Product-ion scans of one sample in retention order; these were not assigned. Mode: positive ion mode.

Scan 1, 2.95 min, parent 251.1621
81.0652 12
111.0768 28
112.0774 20
117.0658 15
133.0966 17
171.1010 27
179.0724 13
185.0820 17
191.1001 24
208.1110 23
209.0773 24
211.0678 15
214.1147 19
215.1438 15
217.0537 15
217.1011 15
232.1434 19
233.1505 18
243.0906 24
247.0813 14
249.0800 15
251.1609 999

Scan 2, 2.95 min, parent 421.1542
105.0277 113
109.0977 84
115.0726 59
130.9962 54
133.0800 73
149.0580 215
159.0912 96
178.1191 61
182.0739 71
183.0694 67
183.1368 67
188.1003 56
211.0652 142
211.0918 56
215.0498 61
225.0724 61
229.0752 203
230.0764 61
247.0129 63
247.0740 90
247.1307 69
267.1573 71
274.0937 59
283.0261 88
293.1048 56
313.0897 61
314.1940 69
317.1219 65
321.1303 79
336.1285 69
357.1805 71
379.0865 59
385.9538 63
404.1450 59
419.2141 226
421.1552 999

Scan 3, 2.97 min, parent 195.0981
95.0459 56
125.0384 47
125.0544 49
126.0935 49
133.0507 84
135.0447 56
140.9486 63
142.9987 54
145.0382 45
149.0420 66
149.0921 120
150.9612 38
151.0365 61
151.1926 38
151.9374 49
153.0042 45
161.0957 54
172.0663 47
176.0773 70
187.0233 42
195.0989 999

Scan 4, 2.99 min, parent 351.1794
95.0480 24
125.0915 24
140.0781 27
161.0919 31
164.0785 24
166.0571 27
178.0580 31
183.0263 33
194.0831 24
195.1042 24
224.0572 24
226.0544 24
229.0705 22
231.1575 24
234.0480 30
235.0924 516
236.0950 63
246.1404 35
250.0706 49
253.1062 30
257.0696 25
262.1370 24
275.2124 23
277.1079 62
277.1479 23
278.1118 48
289.1770 31
292.2130 42
293.1390 261
294.1516 28
303.0783 35
321.1595 42
333.1977 29
349.1648 115
349.1987 232
351.1795 999

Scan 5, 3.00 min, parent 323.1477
87.0412 35
97.0602 32
99.0755 34
119.0803 29
123.0405 57
130.0191 29
148.0495 29
151.0722 34
168.1293 31
181.0869 40
183.1382 37
184.9821 30
191.1055 41
199.0947 41
207.1432 42
215.1763 29
219.0981 42
221.0876 35
222.1652 35
224.1011 30
234.0740 47
236.9731 35
241.1060 30
243.0921 45
245.0550 35
251.1040 31
261.1090 61
268.0847 34
279.1383 30
289.1783 46
303.1789 32
306.1808 39
318.9261 40
321.1321 61
321.1667 192
323.1443 999

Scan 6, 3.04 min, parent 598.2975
121.0652 59
133.0674 67
147.0556 71
184.0723 902
187.0742 59
189.1238 88
202.0904 73
233.0785 111
262.1012 65
283.1657 260
295.1104 84
307.1729 279
308.1758 105
309.1786 124
316.6586 61
337.1133 107
341.1263 71
351.1743 63
353.1111 103
361.1838 132
365.1599 77
379.1897 174
381.2048 88
387.1382 65
399.1310 63
399.1758 67
403.2474 71
454.4247 69
465.2894 73
480.2842 67
499.2120 67
577.3218 109
595.2853 113
595.3342 243
596.3425 388
598.2989 999

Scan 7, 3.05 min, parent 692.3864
165.0913 202
166.0830 104
167.0700 104
181.0497 124
317.1097 108
323.1439 205
335.1733 131
335.2118 118
339.2585 178
349.1658 118
349.1931 111
351.2029 279
353.1957 108
369.2215 145
377.1837 155
379.2033 135
389.0887 155
391.2075 104
395.1507 161
414.1878 121
419.0790 104
447.2533 178
451.2338 108
451.2750 104
454.2170 108
469.1671 175
491.1418 108
495.2848 148
508.1932 114
573.1566 108
604.3544 108
608.6875 121
640.1104 111
690.2830 141
690.3689 111
692.3904 999

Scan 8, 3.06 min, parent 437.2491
94.0685 34
125.0889 43
133.0828 45
193.0293 34
195.0645 39
197.0750 32
205.1230 33
209.0814 30
217.0706 34
233.1560 39
249.1424 55
253.1055 33
260.1221 35
263.1213 32
265.1460 39
266.1415 33
268.1025 39
290.0851 44
299.1117 33
337.1065 45
350.6864 40
351.1398 32
357.1565 37
359.1269 38
361.1232 39
371.0956 34
373.2039 33
378.1703 33
385.3002 32
399.1393 32
415.1603 33
417.0279 32
417.2096 52
419.2339 38
435.2375 599
437.2513 999

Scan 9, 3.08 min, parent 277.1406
123.1186 71
127.0497 58
131.0819 56
135.0617 60
137.0963 45
139.0367 60
139.1090 36
149.9814 40
150.0114 62
155.1010 54
176.0688 45
177.0204 38
185.1142 65
188.0759 67
190.9588 40
191.1377 58
205.0826 45
209.0906 42
211.9864 38
215.0581 36
219.1172 71
231.9363 36
235.0801 54
243.0900 38
248.0766 51
253.0448 54
258.9829 40
260.1238 54
263.0786 49
265.9646 47
277.1415 999

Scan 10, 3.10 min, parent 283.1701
86.9463 67
95.0815 142
99.0410 59
107.0471 999
108.0541 72
133.0612 169
135.0797 75
144.0871 88
145.1004 59
147.0754 121
151.0037 78
155.1054 59
155.9997 56
156.9766 80
163.1063 91
163.1490 75
165.9703 56
183.0321 78
189.1268 343
189.1522 83
197.0787 91
203.0910 59
203.1147 91
213.0696 56
213.1674 70
222.1229 70
223.1325 64
223.9378 56
241.0528 78
245.0591 67
249.1862 86
263.1443 64
265.1445 96
265.1819 96
273.0968 62
281.1364 59

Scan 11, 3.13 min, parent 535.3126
80.0492 122
89.0565 122
107.0809 102
133.0371 125
133.0830 160
154.1319 79
161.1312 93
237.1169 119
241.1070 84
302.1831 82
307.1516 84
309.1628 134
309.1996 166
311.1357 140
312.2451 102
323.0917 128
333.1764 82
342.1406 87
347.1425 84
365.1436 210
402.8610 93
409.1293 87
449.7261 87
456.1059 84
477.1941 96
480.3539 82
481.3650 82
497.1866 84
509.9735 87
510.7968 82
518.1866 140
532.2961 90
532.6191 114
533.2505 309
533.3117 411
535.3192 999

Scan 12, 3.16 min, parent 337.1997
98.9713 12
107.0837 10
126.0653 9
127.0669 9
130.0858 9
155.0823 8
163.0387 8
177.0052 10
178.1228 6
180.1098 7
181.0500 7
185.1444 7
199.0620 7
221.1170 7
223.0609 7
223.1087 10
241.1098 11
249.0585 7
253.0719 8
262.0906 8
265.0732 8
267.1259 8
268.0910 8
273.0783 9
289.0975 9
291.0789 7
301.1114 7
305.1389 10
305.1612 7
316.0642 8
318.1390 7
327.2021 9
329.0017 8
335.1453 17
335.1846 198
337.1984 999

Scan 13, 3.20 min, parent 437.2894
126.0995 40
151.0322 36
184.0748 34
187.0666 39
193.0811 42
195.1079 57
209.0832 39
229.0276 32
230.9707 36
233.0291 31
247.1277 34
249.1491 49
250.1519 32
269.0946 32
275.1330 49
276.1476 34
279.1590 36
284.0681 35
291.1109 36
300.0565 36
315.8140 43
321.1660 61
323.1150 32
331.6870 36
350.1708 47
363.2201 47
365.1404 39
389.0852 42
399.1730 38
400.1436 40
417.1129 32
417.2086 45
419.3252 34
426.1059 43
435.2336 812
437.2880 999

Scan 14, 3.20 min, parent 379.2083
95.0469 59
99.0355 64
115.9524 52
135.0795 83
139.1069 52
149.0905 54
150.0983 57
167.1171 71
183.1027 54
188.1150 54
199.0394 73
210.9736 64
212.0908 76
232.0733 54
243.1473 80
253.1122 61
257.0440 76
265.1084 54
265.1500 113
279.1242 59
281.1257 54
281.1521 71
293.1309 80
303.0859 61
305.1422 59
307.0157 54
311.1210 68
313.2119 76
337.2307 54
350.0305 85
350.1681 59
359.1901 57
361.2037 111
377.1375 59
377.1952 442
379.2093 999

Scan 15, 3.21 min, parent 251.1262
119.0827 67
127.1087 61
133.0987 75
138.0975 61
139.0403 156
148.0846 70
149.0506 72
160.9888 90
164.1165 75
166.0838 58
167.0252 87
180.0713 67
197.0866 67
205.0850 116
211.0662 133
216.1414 101
217.0834 49
232.1266 55
237.1049 52
247.0790 188
249.1337 81
251.1269 999

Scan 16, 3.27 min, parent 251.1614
117.0009 62
117.0799 62
122.1042 71
136.1126 41
140.1390 53
149.1349 48
158.0395 57
163.1466 44
172.0959 57
184.0941 71
192.1038 37
199.0702 48
205.0514 60
207.1001 53
207.1362 62
208.1089 51
210.0205 108
210.1035 69
210.9455 51
211.0627 57
229.0735 41
233.0811 69
233.1500 37
235.1710 60
245.0933 41
251.1610 999

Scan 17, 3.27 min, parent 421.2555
105.0647 22
125.0107 27
141.1064 22
149.0535 33
153.0649 23
155.1031 24
179.0506 25
187.1110 29
190.0068 27
195.1035 23
199.1283 25
213.1039 22
222.1168 26
233.0862 30
243.1453 29
247.1544 30
265.1276 35
287.1517 23
297.0434 23
301.1115 24
303.1955 28
305.0914 39
332.1719 29
335.1425 31
342.1395 34
342.1800 23
342.7011 24
355.2113 54
360.1012 23
361.2482 30
383.1667 36
402.9419 25
403.2257 51
405.2183 47
419.2348 237
421.2566 999

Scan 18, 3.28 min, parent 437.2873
126.0591 25
143.1058 29
155.0965 34
163.1073 31
191.0674 20
197.1154 32
235.1694 25
243.0479 25
246.9370 19
249.0762 18
249.1460 35
251.1214 39
251.1666 18
254.1391 22
260.1205 19
267.1617 19
279.1666 24
280.1588 20
293.1780 23
307.1989 28
311.0488 18
336.2155 27
337.1873 27
345.2081 20
365.0004 22
377.2306 61
378.2047 25
379.2207 51
386.1393 19
403.2101 22
417.2179 26
419.2583 32
421.2116 27
435.2342 615
435.2685 306
437.2875 999

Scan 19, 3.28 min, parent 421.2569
130.9974 31
135.1068 28
153.0816 29
169.0985 31
175.0267 25
177.0466 29
179.1123 27
181.0861 41
185.1219 27
209.0880 30
213.1192 31
238.1020 25
249.1868 29
258.1063 31
269.1114 28
276.0484 43
276.1259 38
277.2168 60
282.1377 30
300.1985 31
304.1671 47
305.1181 27
324.1665 33
325.0855 29
361.1965 30
363.2347 42
363.2711 28
365.6936 27
371.2066 27
377.1355 27
381.2378 42
394.0126 26
403.2160 32
419.1958 142
419.2419 482
421.2527 999

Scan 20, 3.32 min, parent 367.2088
123.0744 43
123.1187 62
131.0513 38
137.0592 47
155.1031 37
159.1148 35
163.0754 38
167.1163 44
173.1284 81
183.1064 38
192.1129 49
193.1563 41
195.0989 37
205.0463 37
228.9854 40
232.0988 41
237.1598 38
251.0867 37
270.1301 52
277.1002 47
287.1585 40
290.1056 37
299.0337 50
304.1586 44
305.1640 41
306.1879 44
322.2249 49
330.2152 40
336.8508 46
352.2163 37
364.2206 38
365.0879 85
365.1389 407
365.1878 332
365.2340 198
367.2101 999

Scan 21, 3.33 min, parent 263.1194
107.0865 38
125.0891 50
137.1273 38
142.9973 31
143.9803 45
149.0851 36
153.0003 32
154.9660 58
156.0879 32
163.0725 40
167.0705 43
172.9920 56
173.9909 36
190.2332 85
196.0705 47
201.0324 36
203.0953 31
207.1344 40
207.1835 32
223.0871 74
232.0913 56
235.1720 41
236.0019 34
241.0917 49
245.0678 50
247.1099 52
247.1741 32
255.1438 40
261.0404 38
261.1096 999
263.1161 301

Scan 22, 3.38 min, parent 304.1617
83.0822 589
85.0246 222
99.0761 717
105.0294 692
119.0862 307
141.1226 273
149.0472 230
149.0629 239
157.0480 239
160.0861 265
160.9859 555
163.0791 504
166.0585 632
197.0129 837
201.0083 248
209.0621 299
213.0788 376
215.0234 683
218.1032 273
219.0952 529
225.0917 282
229.0923 290
233.0934 367
245.1096 828
247.0838 427
247.1128 324
255.0570 401
258.0952 239
269.1022 273
278.1490 248
284.1628 256
286.9107 299
287.1139 999
289.1462 384
295.0909 418
295.1542 256

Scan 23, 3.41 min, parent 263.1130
105.0320 13
181.1093 12
213.0957 10
253.0091 20
255.1052 11
261.0527 13
261.1091 999
263.1160 311

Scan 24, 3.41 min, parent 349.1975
80.0213 21
85.0951 25
95.0929 33
100.0447 24
105.0283 36
107.0812 26
136.0569 20
147.0761 25
153.1000 23
155.1052 83
165.0963 19
173.1108 23
175.0639 19
199.0879 21
201.0643 32
207.0963 26
211.0622 35
223.0913 20
245.1024 25
249.0574 21
255.1050 20
258.1063 86
259.1727 36
266.0714 26
266.1772 20
272.1008 20
274.1497 28
291.1569 22
293.2081 26
295.2273 26
319.0477 31
333.1543 26
347.1517 87
347.1835 44
347.2159 26
349.1963 999

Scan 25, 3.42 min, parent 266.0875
77.0570 70
90.9415 111
105.0290 942
106.0346 82
109.0976 139
111.0728 67
119.0829 118
121.1017 72
123.1008 80
140.1095 67
151.1183 77
163.0732 639
165.1311 77
182.9707 203
183.1338 98
188.0941 108
196.9509 306
200.9783 100
205.0158 111
206.0316 72
207.0350 116
208.0940 77
210.9896 106
212.9832 188
221.1576 85
223.0110 77
231.1318 88
235.0037 355
244.1204 88
249.1867 95
251.0096 229
253.0142 999
253.9345 75
254.0200 116
255.0166 131
257.1308 80

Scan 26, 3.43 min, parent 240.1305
99.0751 14
105.0299 209
106.0341 14
117.0871 95
123.0408 20
163.0736 999
164.0775 108

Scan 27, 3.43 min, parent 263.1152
105.0298 12
163.0788 22
253.0181 15
261.1095 999
263.1151 285

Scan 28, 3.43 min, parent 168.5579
97.9734 69
105.0016 78
105.0295 999
114.9992 69
121.0426 65
125.0609 52
133.0168 88
148.9862 55
151.0257 59
157.0510 206
166.0536 349

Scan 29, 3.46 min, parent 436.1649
117.0640 59
118.0815 49
167.0691 84
178.0445 54
190.1185 51
191.1116 67
201.1064 49
221.1132 46
223.1332 58
227.1216 268
228.1322 66
229.0339 46
231.0490 46
232.0925 46
245.1381 315
245.8062 48
246.1451 122
247.1455 66
249.0911 71
274.1658 54
301.1308 46
317.6658 51
319.1514 64
335.1919 56
377.2342 85
384.9439 54
415.1272 87
415.2162 61
415.2457 104
416.2387 49
417.1901 71
417.2416 87
417.4157 54
433.2468 182
434.2265 140
436.1664 999

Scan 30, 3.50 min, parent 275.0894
79.0447 56
85.0949 84
100.9858 54
121.0929 84
122.1043 56
131.9748 56
135.1139 46
141.0942 54
142.0752 56
142.0959 59
151.1130 69
165.0517 61
165.1265 76
167.0666 97
169.1212 51
171.1200 64
177.1291 48
201.1262 69
215.0376 79
221.1924 82
230.9587 43
232.1327 46
235.0949 79
239.1727 43
241.0620 48
265.1322 71
268.1622 59
273.1770 79
275.0893 999

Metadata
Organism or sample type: Homo sapiens
Instrument: maXis
Sample: material: skin; clinical group: healthy
Project: DrugMetabolism
